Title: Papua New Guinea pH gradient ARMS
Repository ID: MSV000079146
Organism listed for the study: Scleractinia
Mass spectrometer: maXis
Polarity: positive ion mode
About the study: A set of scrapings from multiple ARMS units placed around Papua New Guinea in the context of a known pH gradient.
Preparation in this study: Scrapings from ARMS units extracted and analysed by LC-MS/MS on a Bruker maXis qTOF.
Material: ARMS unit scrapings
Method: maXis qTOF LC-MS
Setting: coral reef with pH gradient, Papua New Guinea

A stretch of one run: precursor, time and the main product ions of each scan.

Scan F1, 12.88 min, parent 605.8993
603.518 <18>, 602.653 <13>, 556.951 <18>, 539.346 <13>, 531.421 <15>, 515.547 <14>, 474.141 <16>, 402.001 <21>, 378.970 <20>, 367.960 <19>, 362.981 <13>, 336.977 <24>, 273.233 <15>, 267.991 <15>, 265.999 <59>, 264.970 <13>, 243.981 <14>, 242.954 <35>, 227.986 <13>, 226.988 <100>, 216.950 <16>, 201.021 <23>, 200.982 <85>, 181.018 <19>, 177.003 <18>, 158.989 <27>, 130.006 <27>, 106.967 <13>

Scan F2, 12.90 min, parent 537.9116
521.666 <10>, 497.398 <17>, 475.386 <13>, 472.193 <8>, 444.507 <22>, 362.992 <12>, 336.979 <17>, 334.195 <10>, 298.975 <16>, 284.111 <7>, 282.239 <11>, 269.182 <13>, 266.012 <46>, 243.987 <11>, 234.944 <16>, 229.138 <7>, 226.994 <72>, 221.126 <13>, 200.989 <100>, 198.015 <7>, 167.860 <7>, 158.995 <51>, 130.009 <31>

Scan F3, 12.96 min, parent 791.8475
744.948 <24>, 741.961 <15>, 702.940 <19>, 657.565 <19>, 655.352 <16>, 585.007 <18>, 567.995 <27>, 566.978 <17>, 540.941 <18>, 537.990 <18>, 524.696 <14>, 518.532 <15>, 498.972 <21>, 472.976 <20>, 448.957 <15>, 435.003 <16>, 432.974 <19>, 431.974 <14>, 430.978 <35>, 401.987 <17>, 362.973 <62>, 341.208 <16>, 284.950 <20>, 271.019 <20>, 265.995 <22>, 226.983 <100>, 216.955 <18>, 158.985 <26>

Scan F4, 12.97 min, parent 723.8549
703.975 <16>, 685.617 <14>, 679.839 <17>, 678.983 <13>, 673.962 <18>, 657.493 <15>, 636.949 <14>, 605.992 <14>, 574.999 <14>, 567.955 <13>, 566.968 <19>, 541.947 <14>, 516.921 <14>, 499.971 <17>, 490.969 <15>, 447.953 <16>, 431.970 <16>, 430.966 <19>, 427.302 <13>, 404.960 <21>, 401.991 <21>, 381.959 <13>, 362.966 <71>, 265.992 <14>, 227.985 <20>, 226.977 <100>, 200.986 <13>, 158.982 <20>

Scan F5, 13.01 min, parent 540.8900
539.315 <8>, 509.305 <11>, 481.270 <11>, 469.385 <13>, 448.280 <9>, 404.950 <9>, 371.227 <10>, 361.987 <12>, 352.190 <9>, 351.159 <11>, 336.946 <14>, 293.230 <10>, 285.357 <11>, 279.181 <10>, 273.161 <8>, 266.976 <13>, 265.979 <30>, 243.961 <11>, 228.972 <8>, 226.966 <48>, 222.134 <12>, 202.979 <16>, 200.966 <100>, 199.006 <15>, 158.976 <31>, 135.014 <25>, 131.999 <16>, 130.999 <14>

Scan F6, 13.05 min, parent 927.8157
925.789 <16>, 857.759 <16>, 855.806 <20>, 838.890 <25>, 838.837 <16>, 791.553 <21>, 744.887 <22>, 676.917 <23>, 634.918 <20>, 608.902 <16>, 583.907 <16>, 540.924 <15>, 498.931 <32>, 447.919 <34>, 430.937 <39>, 407.302 <16>, 378.923 <15>, 362.938 <26>, 337.155 <15>, 305.001 <19>, 295.172 <18>, 294.959 <24>, 265.969 <21>, 259.934 <16>, 242.946 <15>, 227.983 <15>, 226.962 <100>, 158.970 <32>

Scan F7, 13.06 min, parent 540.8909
539.277 <10>, 479.319 <11>, 434.901 <8>, 398.159 <10>, 316.150 <9>, 310.931 <13>, 271.041 <11>, 270.983 <16>, 269.951 <9>, 265.971 <19>, 255.128 <9>, 244.929 <9>, 243.965 <10>, 242.932 <8>, 239.121 <9>, 226.956 <35>, 221.987 <10>, 202.966 <10>, 201.964 <8>, 201.009 <8>, 200.956 <100>, 198.949 <10>, 197.081 <12>, 174.940 <9>, 158.967 <17>, 135.014 <14>, 132.991 <13>, 129.995 <12>

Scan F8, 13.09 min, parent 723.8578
685.598 <13>, 604.635 <10>, 567.041 <21>, 541.044 <13>, 538.046 <10>, 500.054 <11>, 499.362 <13>, 476.084 <12>, 474.053 <10>, 473.034 <20>, 431.025 <48>, 405.028 <21>, 365.243 <10>, 363.025 <32>, 338.032 <11>, 337.020 <20>, 335.219 <11>, 334.048 <10>, 305.209 <12>, 295.014 <31>, 266.038 <11>, 249.223 <17>, 229.018 <11>, 228.015 <21>, 227.172 <12>, 227.014 <100>, 161.012 <15>, 159.003 <52>

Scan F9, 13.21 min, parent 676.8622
584.878 <11>, 578.863 <15>, 566.880 <29>, 540.885 <18>, 514.890 <17>, 498.887 <28>, 473.899 <17>, 472.903 <37>, 469.911 <10>, 446.882 <13>, 431.924 <11>, 430.912 <34>, 406.945 <11>, 404.915 <54>, 380.929 <11>, 378.903 <14>, 364.923 <12>, 362.923 <26>, 337.927 <10>, 336.927 <93>, 242.995 <11>, 242.922 <35>, 226.949 <100>, 201.953 <10>, 200.953 <21>, 174.945 <10>, 158.962 <20>, 90.976 <12>

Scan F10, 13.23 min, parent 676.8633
566.956 <9>, 521.083 <10>, 514.940 <11>, 498.958 <11>, 446.945 <9>, 440.936 <16>, 430.959 <12>, 424.943 <14>, 404.964 <11>, 398.944 <10>, 378.939 <11>, 362.972 <15>, 340.973 <11>, 336.964 <50>, 335.949 <11>, 310.965 <12>, 310.933 <15>, 304.944 <9>, 294.972 <12>, 288.952 <16>, 268.972 <12>, 242.951 <21>, 226.976 <67>, 201.004 <10>, 200.973 <100>, 172.990 <9>, 158.991 <11>, 106.959 <8>

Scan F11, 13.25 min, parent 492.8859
491.350 <16>, 490.348 <6>, 464.891 <6>, 462.894 <5>, 447.455 <7>, 382.870 <5>, 376.850 <5>, 354.995 <6>, 350.918 <6>, 318.909 <8>, 292.074 <5>, 289.963 <13>, 288.952 <41>, 283.337 <8>, 242.949 <6>, 239.225 <5>, 239.052 <6>, 238.936 <7>, 238.797 <6>, 226.975 <30>, 222.953 <11>, 221.958 <12>, 220.959 <100>, 214.946 <5>, 206.985 <5>, 200.981 <5>, 182.134 <6>, 158.981 <8>

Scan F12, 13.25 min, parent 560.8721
454.887 <7>, 424.935 <6>, 418.938 <7>, 412.904 <7>, 402.942 <8>, 398.960 <6>, 374.940 <8>, 356.952 <5>, 356.918 <6>, 350.932 <12>, 336.968 <5>, 300.953 <5>, 293.989 <7>, 291.948 <7>, 289.953 <11>, 289.010 <7>, 288.953 <100>, 282.915 <7>, 262.943 <5>, 243.970 <8>, 226.976 <15>, 221.961 <5>, 220.961 <60>, 216.943 <6>, 204.988 <5>, 200.976 <9>, 194.966 <5>, 158.984 <16>

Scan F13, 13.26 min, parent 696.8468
666.875 <7>, 554.937 <6>, 542.906 <7>, 534.950 <6>, 534.918 <7>, 498.957 <7>, 492.907 <8>, 488.908 <6>, 486.931 <8>, 474.861 <6>, 472.933 <6>, 424.939 <14>, 358.944 <6>, 357.948 <7>, 356.945 <30>, 352.936 <6>, 350.929 <7>, 294.983 <6>, 292.939 <7>, 291.951 <7>, 290.953 <6>, 289.959 <10>, 288.955 <100>, 242.942 <6>, 228.996 <7>, 226.973 <23>, 220.954 <9>, 158.982 <16>

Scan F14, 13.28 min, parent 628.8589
574.800 <7>, 529.843 <7>, 508.845 <6>, 490.843 <5>, 480.836 <5>, 424.888 <6>, 422.830 <6>, 418.881 <9>, 398.907 <6>, 368.906 <6>, 362.930 <6>, 358.903 <6>, 356.901 <28>, 350.886 <7>, 344.870 <6>, 331.925 <5>, 313.145 <5>, 293.921 <7>, 291.908 <6>, 290.921 <11>, 289.922 <10>, 288.919 <100>, 230.119 <6>, 226.950 <18>, 222.938 <6>, 220.934 <22>, 158.961 <7>, 90.974 <6>

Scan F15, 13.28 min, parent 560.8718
512.834 <9>, 480.872 <9>, 454.865 <7>, 447.775 <9>, 424.887 <8>, 402.764 <7>, 354.876 <7>, 350.890 <9>, 324.190 <8>, 292.912 <7>, 290.937 <7>, 289.934 <16>, 288.981 <9>, 288.922 <100>, 286.897 <7>, 283.094 <9>, 282.913 <8>, 264.928 <9>, 236.913 <9>, 226.951 <10>, 222.939 <8>, 221.931 <8>, 220.933 <40>, 216.927 <9>, 159.967 <9>, 158.966 <8>, 120.003 <7>, 90.982 <9>

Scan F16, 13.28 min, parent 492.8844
491.300 <13>, 480.833 <10>, 454.831 <7>, 434.325 <10>, 418.870 <7>, 412.856 <7>, 410.820 <8>, 408.818 <7>, 394.875 <9>, 344.878 <8>, 326.926 <7>, 289.932 <6>, 288.921 <31>, 282.900 <6>, 274.920 <7>, 261.956 <9>, 232.935 <7>, 226.950 <8>, 224.914 <8>, 221.940 <9>, 220.933 <100>, 206.930 <10>, 158.960 <10>, 128.950 <6>, 107.964 <7>, 106.946 <9>, 70.924 <9>, 69.973 <9>

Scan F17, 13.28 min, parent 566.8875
528.849 <15>, 516.822 <16>, 454.835 <16>, 428.842 <27>, 424.879 <15>, 424.846 <16>, 416.799 <16>, 392.876 <26>, 366.880 <15>, 350.890 <14>, 336.944 <17>, 316.992 <16>, 304.890 <22>, 301.064 <16>, 294.939 <14>, 293.959 <16>, 293.860 <15>, 293.041 <18>, 288.920 <18>, 278.894 <16>, 231.089 <18>, 228.889 <16>, 226.949 <100>, 220.933 <22>, 159.027 <19>, 158.965 <27>, 140.141 <15>, 135.001 <14>

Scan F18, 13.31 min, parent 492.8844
491.298 <12>, 490.341 <17>, 472.292 <14>, 422.849 <12>, 419.282 <16>, 372.897 <14>, 360.882 <14>, 354.898 <30>, 336.886 <15>, 318.870 <14>, 316.900 <14>, 298.883 <11>, 292.950 <11>, 289.926 <13>, 288.922 <49>, 284.866 <11>, 274.910 <14>, 262.918 <15>, 256.907 <21>, 232.927 <15>, 226.948 <28>, 221.937 <14>, 220.934 <100>, 214.921 <30>, 198.958 <12>, 196.942 <20>, 158.963 <16>, 140.141 <19>
